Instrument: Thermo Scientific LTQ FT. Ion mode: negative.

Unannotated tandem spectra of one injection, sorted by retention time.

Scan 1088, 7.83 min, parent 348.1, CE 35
peak_list:
- [173.0, 61]
- [190.9, 1000]
- [192.0, 76]
- [207.0, 925]
- [289.0, 69]
- [291.0, 163]
- [304.0, 980]
- [305.1, 69]
- [328.9, 125]
- [331.0, 88]

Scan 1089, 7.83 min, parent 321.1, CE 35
peak_list:
- [175.0, 243]
- [210.9, 363]
- [244.1, 41]
- [260.9, 107]
- [274.9, 91]
- [275.8, 82]
- [302.9, 1000]
- [303.9, 77]

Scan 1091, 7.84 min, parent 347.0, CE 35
peak_list:
- [173.1, 73]
- [191.0, 1000]
- [192.0, 73]
- [207.1, 438]
- [304.1, 438]
- [311.0, 52]
- [328.8, 100]

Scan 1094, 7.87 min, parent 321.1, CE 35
peak_list:
- [175.0, 243]
- [211.0, 575]
- [261.0, 105]
- [274.9, 147]
- [275.9, 97]
- [276.9, 56]
- [302.9, 1000]
- [303.9, 91]

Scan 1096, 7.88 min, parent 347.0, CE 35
peak_list:
- [172.9, 69]
- [190.9, 1000]
- [192.0, 67]
- [207.0, 372]
- [301.0, 40]
- [304.0, 344]
- [328.9, 113]

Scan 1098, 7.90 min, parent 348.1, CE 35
peak_list:
- [173.0, 47]
- [190.9, 894]
- [191.9, 66]
- [206.9, 900]
- [290.9, 106]
- [303.9, 1000]
- [304.9, 93]
- [306.6, 44]
- [328.9, 117]
- [330.8, 141]

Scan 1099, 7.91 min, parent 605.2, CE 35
peak_list:
- [265.1, 126]
- [283.0, 164]
- [384.8, 170]
- [415.1, 206]
- [469.9, 91]
- [470.9, 94]
- [558.9, 132]
- [573.1, 1000]
- [574.1, 156]
- [587.1, 86]

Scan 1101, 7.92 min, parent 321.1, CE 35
peak_list:
- [174.9, 246]
- [210.9, 936]
- [260.9, 93]
- [274.9, 222]
- [275.9, 69]
- [302.9, 1000]
- [304.0, 69]

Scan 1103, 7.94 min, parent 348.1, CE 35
peak_list:
- [173.0, 57]
- [191.0, 981]
- [192.0, 54]
- [207.0, 1000]
- [291.0, 102]
- [304.0, 976]
- [305.0, 61]
- [311.0, 45]
- [329.0, 104]
- [331.0, 105]

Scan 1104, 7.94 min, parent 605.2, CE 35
peak_list:
- [265.1, 125]
- [283.1, 94]
- [316.9, 70]
- [385.0, 148]
- [397.2, 63]
- [415.1, 115]
- [557.7, 66]
- [558.8, 102]
- [573.0, 1000]
- [574.2, 251]

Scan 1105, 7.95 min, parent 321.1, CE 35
peak_list:
- [175.0, 212]
- [210.9, 1000]
- [244.0, 54]
- [260.9, 69]
- [275.0, 124]
- [275.8, 66]
- [276.8, 53]
- [302.8, 687]
- [303.9, 46]

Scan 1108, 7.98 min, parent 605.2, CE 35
peak_list:
- [265.1, 235]
- [283.1, 135]
- [415.1, 248]
- [470.0, 103]
- [471.0, 108]
- [485.7, 115]
- [487.0, 126]
- [558.8, 172]
- [573.1, 1000]
- [574.1, 282]

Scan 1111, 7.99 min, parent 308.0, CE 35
peak_list:
- [133.0, 88]
- [174.0, 110]
- [191.0, 62]
- [197.9, 78]
- [218.0, 650]
- [222.9, 230]
- [231.9, 1000]
- [263.0, 72]
- [263.7, 430]
- [275.7, 217]

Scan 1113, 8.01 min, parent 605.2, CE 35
peak_list:
- [265.1, 142]
- [283.1, 80]
- [316.9, 60]
- [415.2, 179]
- [471.0, 83]
- [486.0, 72]
- [558.8, 64]
- [573.0, 1000]
- [574.1, 226]
- [587.1, 98]

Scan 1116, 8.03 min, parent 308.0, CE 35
peak_list:
- [174.0, 115]
- [191.0, 68]
- [218.0, 753]
- [222.9, 192]
- [229.9, 67]
- [232.0, 1000]
- [263.1, 150]
- [263.8, 388]
- [264.7, 79]
- [275.7, 237]

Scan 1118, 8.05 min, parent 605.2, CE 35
peak_list:
- [265.0, 94]
- [283.0, 128]
- [317.0, 70]
- [385.0, 78]
- [415.1, 143]
- [485.7, 68]
- [486.9, 76]
- [558.8, 117]
- [573.0, 1000]
- [574.2, 238]

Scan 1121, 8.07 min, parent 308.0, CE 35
peak_list:
- [135.0, 66]
- [173.9, 113]
- [217.9, 687]
- [223.0, 262]
- [231.9, 1000]
- [263.2, 163]
- [263.9, 365]
- [265.1, 68]
- [275.9, 176]
- [289.0, 68]

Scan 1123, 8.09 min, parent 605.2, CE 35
peak_list:
- [265.0, 202]
- [283.1, 145]
- [316.9, 82]
- [397.2, 75]
- [415.2, 120]
- [529.1, 66]
- [543.2, 63]
- [558.9, 75]
- [573.0, 1000]
- [574.0, 294]

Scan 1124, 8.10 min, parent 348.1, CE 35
peak_list:
- [191.0, 636]
- [192.1, 46]
- [207.1, 1000]
- [290.9, 136]
- [300.9, 64]
- [303.0, 85]
- [304.0, 997]
- [305.0, 78]
- [328.9, 97]
- [330.9, 70]

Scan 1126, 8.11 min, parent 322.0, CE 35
peak_list:
- [210.9, 1000]
- [212.0, 43]
- [303.0, 109]

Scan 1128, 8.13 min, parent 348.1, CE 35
peak_list:
- [191.0, 514]
- [207.0, 995]
- [290.9, 135]
- [301.0, 43]
- [303.0, 76]
- [304.0, 1000]
- [305.0, 61]
- [329.0, 81]
- [330.9, 63]

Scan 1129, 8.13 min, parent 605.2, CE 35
peak_list:
- [265.1, 163]
- [283.0, 110]
- [397.0, 175]
- [415.1, 237]
- [471.0, 104]
- [557.8, 123]
- [558.9, 164]
- [559.8, 77]
- [573.1, 1000]
- [574.2, 228]

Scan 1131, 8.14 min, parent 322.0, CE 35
peak_list:
- [211.0, 1000]
- [212.0, 41]
- [302.9, 96]

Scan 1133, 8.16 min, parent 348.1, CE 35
peak_list:
- [191.0, 369]
- [207.0, 997]
- [290.8, 171]
- [300.9, 45]
- [302.9, 84]
- [304.0, 1000]
- [328.9, 61]
- [330.9, 55]

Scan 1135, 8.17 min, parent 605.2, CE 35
peak_list:
- [265.1, 258]
- [283.2, 100]
- [384.8, 93]
- [397.1, 112]
- [456.9, 168]
- [471.2, 112]
- [557.7, 94]
- [558.9, 194]
- [573.0, 1000]
- [574.2, 133]

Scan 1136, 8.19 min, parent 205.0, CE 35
peak_list:
- [111.0, 70]
- [172.8, 1000]

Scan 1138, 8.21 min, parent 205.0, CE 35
peak_list:
- [110.9, 78]
- [172.9, 1000]

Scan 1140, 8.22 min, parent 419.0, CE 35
peak_list:
- [173.0, 119]
- [191.0, 1000]
- [191.9, 58]
- [212.9, 48]
- [386.9, 886]
- [387.9, 91]
- [400.9, 62]

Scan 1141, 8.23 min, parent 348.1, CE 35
peak_list:
- [190.9, 243]
- [207.0, 899]
- [290.9, 140]
- [300.9, 44]
- [302.8, 70]
- [304.0, 1000]
- [305.2, 46]
- [328.8, 52]
- [330.7, 67]

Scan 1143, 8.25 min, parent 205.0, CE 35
peak_list:
- [110.9, 53]
- [172.9, 1000]

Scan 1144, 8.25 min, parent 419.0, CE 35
peak_list:
- [173.0, 112]
- [190.9, 1000]
- [192.0, 54]
- [213.0, 53]
- [386.9, 898]
- [388.0, 94]
- [401.0, 46]

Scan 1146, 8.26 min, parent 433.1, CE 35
peak_list:
- [190.9, 80]
- [368.9, 198]
- [400.9, 1000]
- [401.9, 117]

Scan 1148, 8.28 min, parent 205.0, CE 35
peak_list:
- [110.9, 63]
- [172.9, 1000]

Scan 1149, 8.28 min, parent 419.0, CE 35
peak_list:
- [173.0, 116]
- [191.0, 1000]
- [192.0, 49]
- [212.9, 50]
- [386.8, 962]
- [387.9, 93]

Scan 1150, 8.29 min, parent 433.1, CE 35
peak_list:
- [191.0, 55]
- [368.9, 186]
- [400.9, 1000]
- [402.0, 114]

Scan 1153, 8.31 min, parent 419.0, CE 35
peak_list:
- [173.0, 102]
- [191.0, 1000]
- [191.9, 51]
- [213.0, 54]
- [386.9, 831]
- [387.9, 63]
- [401.0, 41]

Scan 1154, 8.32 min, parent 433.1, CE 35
peak_list:
- [190.9, 47]
- [368.9, 197]
- [400.9, 1000]
- [401.9, 123]

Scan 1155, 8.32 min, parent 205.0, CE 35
peak_list:
- [111.0, 57]
- [172.8, 1000]

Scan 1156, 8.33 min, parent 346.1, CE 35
peak_list:
- [191.0, 285]
- [210.9, 789]
- [212.0, 82]
- [249.0, 98]
- [299.0, 1000]
- [300.0, 162]
- [301.0, 71]
- [313.0, 91]
- [314.0, 97]
- [314.9, 76]

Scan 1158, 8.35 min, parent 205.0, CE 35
peak_list:
- [110.9, 52]
- [172.8, 1000]

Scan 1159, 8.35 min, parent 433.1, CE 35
peak_list:
- [191.0, 47]
- [368.9, 187]
- [400.8, 1000]
- [401.8, 118]

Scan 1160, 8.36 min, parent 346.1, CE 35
peak_list:
- [150.9, 99]
- [175.0, 88]
- [191.1, 262]
- [192.9, 74]
- [210.9, 1000]
- [249.0, 87]
- [299.0, 922]
- [300.0, 121]
- [312.8, 146]
- [314.9, 86]

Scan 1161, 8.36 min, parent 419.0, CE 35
peak_list:
- [172.9, 108]
- [174.9, 79]
- [190.9, 1000]
- [192.0, 55]
- [213.0, 62]
- [386.2, 65]
- [386.9, 957]
- [387.9, 113]
- [400.9, 42]

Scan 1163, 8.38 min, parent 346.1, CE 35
peak_list:
- [151.0, 79]
- [191.0, 107]
- [193.0, 56]
- [211.0, 1000]
- [211.8, 62]
- [299.1, 583]
- [300.1, 123]
- [300.9, 55]
- [312.9, 91]
- [314.8, 120]

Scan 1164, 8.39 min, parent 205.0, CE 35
peak_list:
- [110.9, 64]
- [172.9, 1000]

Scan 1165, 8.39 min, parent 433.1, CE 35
peak_list:
- [191.0, 41]
- [368.9, 199]
- [400.8, 1000]
- [401.9, 111]

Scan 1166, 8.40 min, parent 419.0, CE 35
peak_list:
- [173.0, 106]
- [175.0, 84]
- [191.0, 1000]
- [192.1, 48]
- [212.8, 62]
- [346.1, 59]
- [373.0, 42]
- [386.8, 998]
- [387.9, 93]

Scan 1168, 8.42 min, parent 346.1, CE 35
peak_list:
- [150.9, 101]
- [191.0, 91]
- [192.9, 60]
- [210.9, 1000]
- [212.1, 45]
- [299.0, 409]
- [300.1, 94]
- [312.9, 68]
- [314.9, 48]

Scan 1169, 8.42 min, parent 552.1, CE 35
peak_list:
- [346.0, 1000]

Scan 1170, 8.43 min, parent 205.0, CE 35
peak_list:
- [111.0, 60]
- [172.8, 1000]

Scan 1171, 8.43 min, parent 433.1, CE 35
peak_list:
- [191.0, 42]
- [368.8, 189]
- [400.9, 1000]
- [401.9, 141]

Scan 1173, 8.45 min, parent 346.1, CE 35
peak_list:
- [150.9, 128]
- [193.0, 67]
- [210.9, 1000]
- [211.9, 67]
- [279.0, 40]
- [299.1, 361]
- [300.0, 42]
- [300.9, 43]
- [313.1, 60]
- [314.9, 59]

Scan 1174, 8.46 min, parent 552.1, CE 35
peak_list:
- [346.0, 1000]

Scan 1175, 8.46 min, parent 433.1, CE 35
peak_list:
- [347.9, 40]
- [368.9, 185]
- [400.8, 1000]
- [401.9, 137]

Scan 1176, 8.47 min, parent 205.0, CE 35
peak_list:
- [111.0, 55]
- [172.8, 1000]

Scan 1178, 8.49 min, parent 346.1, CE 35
peak_list:
- [150.9, 79]
- [193.0, 41]
- [211.0, 1000]
- [212.0, 54]
- [299.1, 281]
- [300.0, 56]
- [312.8, 69]

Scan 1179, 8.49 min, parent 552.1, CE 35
peak_list:
- [346.0, 1000]

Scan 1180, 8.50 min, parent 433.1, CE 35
peak_list:
- [347.9, 48]
- [368.9, 176]
- [400.8, 1000]
- [401.9, 133]

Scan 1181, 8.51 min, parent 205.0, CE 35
peak_list:
- [110.9, 69]
- [172.9, 1000]

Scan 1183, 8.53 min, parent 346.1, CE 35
peak_list:
- [134.0, 45]
- [150.9, 82]
- [192.9, 69]
- [211.0, 1000]
- [212.1, 91]
- [299.0, 409]
- [299.9, 95]
- [312.9, 62]

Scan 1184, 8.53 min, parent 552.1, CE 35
peak_list:
- [346.0, 1000]

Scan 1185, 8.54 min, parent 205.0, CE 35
peak_list:
- [110.9, 65]
- [172.9, 1000]

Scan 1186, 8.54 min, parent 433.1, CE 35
peak_list:
- [347.8, 81]
- [368.9, 188]
- [400.8, 1000]
- [402.0, 131]

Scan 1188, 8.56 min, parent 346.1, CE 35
peak_list:
- [150.9, 51]
- [211.0, 1000]
- [212.0, 48]
- [299.0, 413]
- [300.0, 71]
- [300.8, 51]
- [312.9, 45]
- [314.8, 45]

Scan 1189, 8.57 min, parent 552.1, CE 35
peak_list:
- [346.0, 1000]

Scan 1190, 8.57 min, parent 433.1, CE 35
peak_list:
- [347.9, 59]
- [368.9, 214]
- [400.8, 1000]
- [401.9, 137]

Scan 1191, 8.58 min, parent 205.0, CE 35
peak_list:
- [111.0, 75]
- [172.9, 1000]

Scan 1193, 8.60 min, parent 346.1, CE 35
peak_list:
- [150.9, 117]
- [192.8, 45]
- [211.0, 1000]
- [276.8, 63]
- [279.0, 49]
- [298.9, 471]
- [300.0, 96]
- [300.9, 61]
- [312.9, 84]
- [314.9, 73]

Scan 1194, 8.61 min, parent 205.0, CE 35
peak_list:
- [110.9, 70]
- [172.9, 1000]

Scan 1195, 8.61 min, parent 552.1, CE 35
peak_list:
- [346.0, 1000]

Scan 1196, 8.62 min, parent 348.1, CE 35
peak_list:
- [207.0, 1000]
- [211.0, 46]
- [290.9, 200]
- [304.0, 994]
- [305.0, 42]
- [314.7, 58]
- [315.8, 40]

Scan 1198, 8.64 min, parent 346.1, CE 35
peak_list:
- [150.9, 131]
- [193.0, 69]
- [211.0, 1000]
- [248.9, 91]
- [299.0, 900]
- [300.1, 241]
- [300.9, 111]
- [313.0, 124]
- [313.9, 64]
- [314.8, 140]

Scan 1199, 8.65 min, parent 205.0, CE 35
peak_list:
- [111.0, 93]
- [172.8, 1000]

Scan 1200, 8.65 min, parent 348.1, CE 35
peak_list:
- [207.0, 963]
- [290.9, 181]
- [304.0, 1000]
- [305.0, 43]
- [314.8, 51]
- [315.9, 47]

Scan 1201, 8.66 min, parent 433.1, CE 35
peak_list:
- [347.7, 140]
- [348.8, 55]
- [369.0, 174]
- [400.8, 1000]
- [401.9, 139]

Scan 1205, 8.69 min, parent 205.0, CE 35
peak_list:
- [111.0, 77]
- [172.9, 1000]

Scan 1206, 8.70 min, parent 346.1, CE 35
peak_list:
- [211.0, 312]
- [218.9, 76]
- [248.9, 137]
- [276.9, 138]
- [278.9, 91]
- [299.0, 1000]
- [300.0, 197]
- [300.8, 182]
- [312.8, 130]
- [314.8, 210]

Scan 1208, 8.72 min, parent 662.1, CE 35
peak_list:
- [540.0, 1000]
- [600.2, 273]
- [601.3, 78]

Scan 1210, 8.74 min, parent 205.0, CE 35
peak_list:
- [111.0, 108]
- [172.8, 1000]

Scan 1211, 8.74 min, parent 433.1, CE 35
peak_list:
- [304.0, 44]
- [347.8, 151]
- [348.9, 65]
- [368.9, 168]
- [400.8, 1000]
- [401.9, 130]

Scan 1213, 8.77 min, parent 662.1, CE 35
peak_list:
- [454.9, 41]
- [539.9, 1000]
- [600.4, 294]
- [601.4, 96]

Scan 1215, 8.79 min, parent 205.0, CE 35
peak_list:
- [110.9, 99]
- [172.9, 1000]

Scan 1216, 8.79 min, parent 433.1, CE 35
peak_list:
- [191.1, 40]
- [304.0, 56]
- [347.8, 166]
- [348.8, 72]
- [368.9, 195]
- [386.7, 45]
- [400.8, 1000]
- [401.8, 135]

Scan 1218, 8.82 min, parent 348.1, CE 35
peak_list:
- [207.0, 947]
- [290.8, 216]
- [304.0, 1000]
- [305.0, 57]

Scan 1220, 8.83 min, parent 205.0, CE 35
peak_list:
- [111.0, 99]
- [173.0, 1000]

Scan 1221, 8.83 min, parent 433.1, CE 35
peak_list:
- [191.0, 47]
- [207.0, 45]
- [303.9, 67]
- [306.0, 46]
- [347.8, 179]
- [348.9, 99]
- [368.9, 148]
- [400.8, 1000]
- [401.9, 161]

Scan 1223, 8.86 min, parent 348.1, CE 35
peak_list:
- [207.0, 969]
- [208.1, 41]
- [291.0, 195]
- [304.0, 1000]
- [305.0, 74]

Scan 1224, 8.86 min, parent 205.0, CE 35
peak_list:
- [111.1, 147]
- [172.9, 1000]

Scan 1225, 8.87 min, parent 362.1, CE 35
peak_list:
- [211.0, 1000]
- [212.1, 60]

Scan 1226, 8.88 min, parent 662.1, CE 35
peak_list:
- [454.9, 75]
- [540.0, 727]
- [592.6, 46]
- [599.3, 52]
- [600.3, 1000]
- [601.2, 360]
- [602.5, 69]
- [614.8, 86]

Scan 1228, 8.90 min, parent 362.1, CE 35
peak_list:
- [211.0, 1000]
- [211.9, 51]

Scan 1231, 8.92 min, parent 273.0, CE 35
peak_list:
- [172.9, 79]
- [204.9, 446]
- [226.3, 82]
- [227.0, 217]
- [227.9, 57]
- [228.8, 49]
- [240.8, 1000]
- [242.0, 73]

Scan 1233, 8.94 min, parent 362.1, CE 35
peak_list:
- [211.0, 1000]

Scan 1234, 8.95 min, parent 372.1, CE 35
peak_list:
- [184.1, 45]
- [274.0, 1000]
- [275.1, 126]
- [282.1, 42]
- [286.8, 112]
- [288.9, 42]
- [300.0, 278]
- [326.9, 83]

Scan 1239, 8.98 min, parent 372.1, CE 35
peak_list:
- [184.0, 49]
- [274.0, 1000]
- [275.2, 83]
- [282.0, 111]
- [300.0, 308]

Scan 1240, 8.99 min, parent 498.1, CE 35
peak_list:
- [191.0, 1000]
- [306.0, 69]

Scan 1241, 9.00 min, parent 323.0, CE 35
peak_list:
- [210.9, 1000]
- [211.9, 49]

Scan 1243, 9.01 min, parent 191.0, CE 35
peak_list:
- [110.9, 1000]
- [111.9, 54]
- [172.9, 185]

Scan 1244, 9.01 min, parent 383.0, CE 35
peak_list:
- [191.0, 1000]

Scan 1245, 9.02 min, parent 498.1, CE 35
peak_list:
- [190.9, 1000]
- [254.1, 245]
- [272.0, 220]
- [273.1, 44]
- [306.1, 296]
- [337.0, 76]
- [368.1, 69]
- [463.0, 539]
- [464.0, 92]
- [479.0, 172]

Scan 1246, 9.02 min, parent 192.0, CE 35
peak_list:
- [110.9, 1000]
- [112.0, 56]
- [172.9, 190]

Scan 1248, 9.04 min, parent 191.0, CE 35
peak_list:
- [110.9, 1000]
- [111.9, 47]
- [172.9, 180]

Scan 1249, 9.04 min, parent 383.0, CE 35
peak_list:
- [191.0, 1000]

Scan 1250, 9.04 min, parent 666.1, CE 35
peak_list:
- [254.2, 202]
- [272.3, 178]
- [322.8, 176]
- [445.0, 164]
- [472.0, 534]
- [473.1, 618]
- [473.9, 1000]
- [475.0, 227]
- [645.8, 289]
- [648.3, 275]

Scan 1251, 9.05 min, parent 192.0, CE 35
peak_list:
- [110.9, 1000]
- [111.9, 54]
- [172.9, 198]

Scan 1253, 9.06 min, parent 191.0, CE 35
peak_list:
- [110.9, 1000]
- [112.0, 48]
- [172.9, 187]

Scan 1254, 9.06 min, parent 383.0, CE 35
peak_list:
- [190.9, 1000]

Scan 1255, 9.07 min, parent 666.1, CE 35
peak_list:
- [376.1, 206]
- [411.7, 141]
- [430.7, 197]
- [471.9, 428]
- [472.6, 1000]
- [473.4, 340]
- [474.1, 420]
- [501.0, 154]
- [621.2, 334]
- [645.9, 247]

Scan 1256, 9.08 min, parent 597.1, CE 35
peak_list:
- [405.0, 1000]

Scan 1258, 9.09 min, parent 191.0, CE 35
peak_list:
- [110.9, 1000]
- [111.9, 57]
- [172.8, 203]

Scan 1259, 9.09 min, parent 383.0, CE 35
peak_list:
- [190.9, 1000]

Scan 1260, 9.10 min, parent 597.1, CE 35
peak_list:
- [404.9, 1000]

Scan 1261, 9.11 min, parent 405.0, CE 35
peak_list:
- [190.9, 1000]
- [191.9, 63]
- [386.8, 145]

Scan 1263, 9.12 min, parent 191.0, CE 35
peak_list:
- [110.9, 1000]
- [112.0, 53]
- [172.8, 210]

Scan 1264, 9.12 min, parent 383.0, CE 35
peak_list:
- [190.9, 1000]

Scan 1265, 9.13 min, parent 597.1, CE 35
peak_list:
- [404.9, 1000]

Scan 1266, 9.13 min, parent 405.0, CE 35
peak_list:
- [190.9, 1000]
- [191.9, 50]
- [386.9, 154]

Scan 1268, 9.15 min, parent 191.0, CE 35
peak_list:
- [110.9, 1000]
- [112.0, 54]
- [172.9, 193]
